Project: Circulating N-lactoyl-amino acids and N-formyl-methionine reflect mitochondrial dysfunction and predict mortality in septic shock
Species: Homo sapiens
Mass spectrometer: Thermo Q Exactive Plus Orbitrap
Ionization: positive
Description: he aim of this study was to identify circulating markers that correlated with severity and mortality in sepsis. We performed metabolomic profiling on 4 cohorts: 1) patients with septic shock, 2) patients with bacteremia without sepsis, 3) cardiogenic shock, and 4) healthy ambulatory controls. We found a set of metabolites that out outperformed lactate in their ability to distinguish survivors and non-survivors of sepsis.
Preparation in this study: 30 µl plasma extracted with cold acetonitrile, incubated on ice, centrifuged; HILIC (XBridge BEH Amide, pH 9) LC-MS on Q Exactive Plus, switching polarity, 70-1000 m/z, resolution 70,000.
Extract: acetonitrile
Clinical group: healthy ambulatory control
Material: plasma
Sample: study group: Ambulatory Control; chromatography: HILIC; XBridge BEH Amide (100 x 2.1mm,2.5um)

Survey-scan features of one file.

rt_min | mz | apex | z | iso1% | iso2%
1.41 | 123.079 | 2.0e8 | - | - | -
1.41 | 124.087 | 1.5e8 | 1 | 6 | -
1.41 | 140.082 | 5.6e6 | - | - | -
1.41 | 99.055 | 4.1e6 | - | - | -
1.41 | 137.095 | 1.3e6 | - | - | -
1.45 | 96.044 | 1.2e6 | - | - | -
1.47 | 816.589 | 1.3e6 | 1 | 61 | -
1.48 | 834.599 | 1.2e7 | 1 | 54 | -
1.48 | 792.589 | 7.3e6 | 1 | 49 | -
1.48 | 832.584 | 5.6e6 | 1 | 49 | -
1.48 | 818.604 | 2.9e6 | 1 | 53 | -
1.48 | 790.574 | 2.9e6 | 1 | 49 | -
1.48 | 455.290 | 2.5e6 | 1 | 34 | -
1.48 | 830.568 | 2.0e6 | 1 | 57 | -
1.48 | 820.619 | 1.8e6 | 1 | 60 | -
1.48 | 80.049 | 1.2e6 | - | - | -
1.48 | 820.583 | 1.1e6 | 1 | 42 | -
1.48 | 149.117 | 1.0e6 | - | - | -
1.48 | 764.558 | 9.4e5 | 1 | 39 | -
1.50 | 810.599 | 5.0e7 | 1 | 46 | 22
1.50 | 806.569 | 4.9e7 | 1 | 50 | -
1.50 | 808.583 | 3.7e7 | 1 | 47 | -
1.50 | 794.604 | 1.2e7 | 1 | 51 | 23
1.50 | 766.574 | 1.2e7 | 1 | 52 | -
1.50 | 89.617 | 2.8e6 | - | - | -
1.50 | 804.553 | 2.1e6 | 1 | 51 | -
1.50 | 89.841 | 1.8e6 | - | - | -
1.50 | 89.728 | 1.3e6 | - | - | -
1.52 | 782.569 | 1.4e8 | 1 | 47 | -
1.52 | 780.553 | 1.5e7 | 1 | 47 | -
1.52 | 768.589 | 1.0e7 | 1 | 47 | 25
1.52 | 84.283 | 8.7e6 | 1 | 3 | -
1.52 | 87.062 | 4.2e6 | 1 | 8 | -
1.52 | 84.395 | 3.9e6 | 1 | 14 | -
1.52 | 796.583 | 2.9e6 | 1 | 55 | -
1.52 | 90.065 | 2.8e6 | - | - | -
1.52 | 87.398 | 2.5e6 | 1 | 11 | 3
1.52 | 768.553 | 1.3e6 | 1 | 52 | -
1.52 | 87.509 | 1.3e6 | - | - | -
1.52 | 90.176 | 1.3e6 | - | - | -
1.52 | 750.543 | 1.1e6 | 1 | 49 | -
1.52 | 84.507 | 9.8e5 | - | - | -
1.54 | 784.583 | 6.6e7 | 1 | 43 | -
1.54 | 756.553 | 1.2e7 | 1 | 48 | -
1.54 | 86.950 | 9.3e6 | - | - | -
1.54 | 742.574 | 4.6e6 | 1 | 40 | -
1.54 | 87.174 | 3.1e6 | - | - | -
1.54 | 754.538 | 1.6e6 | 1 | 51 | -
1.54 | 87.286 | 1.5e6 | - | - | -
1.56 | 758.569 | 1.9e8 | 1 | 46 | 27
1.56 | 786.599 | 5.6e7 | 1 | 46 | 14
1.56 | 730.537 | 4.3e6 | 1 | 42 | -
1.56 | 772.584 | 4.2e6 | 1 | 43 | 24
1.56 | 744.588 | 2.6e6 | 1 | 50 | -
1.56 | 746.567 | 1.4e6 | 1 | 39 | -
1.58 | 732.553 | 6.9e6 | 1 | 40 | 29
1.58 | 744.553 | 2.7e6 | 1 | 44 | -
1.58 | 114.091 | 1.6e6 | 1 | 8 | -
1.58 | 84.282 | 1.2e6 | - | - | -
1.60 | 195.087 | 4.6e7 | 1 | 8 | -
1.60 | 706.537 | 1.1e6 | 1 | 48 | -
1.62 | 703.574 | 1.6e7 | 1 | 41 | 11
1.62 | 701.558 | 1.6e7 | 1 | 43 | -
1.62 | 403.360 | 1.2e7 | 1 | 24 | 3
1.62 | 675.543 | 6.5e6 | 1 | 36 | 9
1.62 | 426.357 | 5.6e6 | 1 | 28 | -
1.62 | 441.274 | 5.1e6 | 1 | 23 | -
1.62 | 400.342 | 4.9e6 | 1 | 24 | -
1.62 | 729.589 | 3.7e6 | 1 | 46 | 23
1.62 | 424.341 | 3.4e6 | 1 | 25 | -
1.62 | 184.073 | 3.2e6 | - | - | -
1.62 | 406.163 | 2.6e6 | 1 | 17 | 31
1.62 | 811.664 | 2.5e6 | 1 | 42 | -
1.62 | 689.558 | 2.3e6 | 1 | 30 | -
1.62 | 673.527 | 1.9e6 | 1 | 39 | -
1.62 | 398.326 | 1.6e6 | 1 | 32 | -
1.62 | 785.647 | 1.3e6 | 1 | 54 | -
1.62 | 428.374 | 1.3e6 | 1 | 31 | -
1.62 | 727.573 | 1.2e6 | 1 | 39 | -
1.62 | 344.243 | 1.1e6 | - | - | -
1.62 | 809.649 | 1.0e6 | 1 | 49 | -
1.64 | 381.367 | 1.5e7 | 1 | 22 | 3
1.64 | 480.344 | 4.1e6 | 1 | 23 | -
1.64 | 370.295 | 3.6e6 | 1 | 23 | -
1.64 | 372.310 | 1.5e6 | 1 | 25 | -
1.64 | 570.355 | 1.3e6 | 1 | 29 | -
1.66 | 524.371 | 8.2e7 | 1 | 28 | 5
1.66 | 568.339 | 4.1e6 | 1 | 32 | -
1.66 | 80.049 | 9.8e5 | 1 | 10 | -
1.68 | 522.355 | 6.7e7 | 1 | 29 | -
1.68 | 544.339 | 2.6e7 | 1 | 29 | -
1.68 | 330.149 | 7.7e6 | 1 | 20 | 2
1.68 | 546.355 | 6.2e6 | 1 | 30 | -
1.68 | 368.279 | 1.9e6 | 1 | 25 | -
1.70 | 496.340 | 2.8e8 | 1 | 27 | 4
1.70 | 520.339 | 1.2e8 | 1 | 29 | -
1.70 | 510.355 | 6.3e6 | 1 | 28 | 6
1.70 | 991.671 | 3.3e6 | 1 | 48 | 15
1.70 | 542.322 | 2.5e6 | 1 | 29 | -
1.70 | 344.279 | 2.1e6 | 1 | 26 | -
